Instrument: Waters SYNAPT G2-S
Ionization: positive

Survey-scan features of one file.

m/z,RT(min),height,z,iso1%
176.975,0.13,1.5e2,-,-
210.921,0.15,1.9e2,-,-
301.057,0.18,3.1e2,-,-
230.873,0.19,3.1e2,-,-
197.116,0.19,1.8e2,-,-
109.964,0.19,1.4e2,-,-
152.895,0.19,1.1e2,-,-
197.895,0.21,2.2e2,-,-
206.906,0.21,1.4e2,-,-
144.973,0.21,1.3e2,-,-
185.914,0.21,1.2e2,-,-
336.847,0.21,1.1e2,-,-
208.899,0.21,1.0e2,-,-
263.853,0.25,2.0e2,-,-
110.002,0.25,1.3e2,-,-
161.087,0.25,1.1e2,-,-
145.946,0.25,1.1e2,-,-
98.966,0.27,3.2e2,-,-
115.958,0.27,2.9e2,-,-
101.959,0.28,1.5e2,-,-
363.770,0.28,1.4e2,-,-
230.857,0.28,1.1e2,-,-
122.054,0.28,1.0e2,-,-
214.898,0.28,6.5e1,-,-
218.854,0.30,2.3e2,-,-
125.979,0.30,1.2e2,-,-
317.031,0.30,1.0e2,-,-
181.100,0.31,1.1e2,-,-
201.876,0.33,2.6e2,-,-
186.947,0.33,2.0e2,-,-
173.921,0.33,1.6e2,-,-
149.899,0.33,1.5e2,-,-
242.869,0.33,1.5e2,-,-
178.899,0.33,9.8e1,-,-
157.994,0.34,1.0e2,-,-
302.804,0.36,2.1e2,-,-
323.811,0.36,2.0e2,-,-
141.927,0.36,2.0e2,-,-
186.890,0.36,1.2e2,-,-
273.874,0.36,9.6e1,-,-
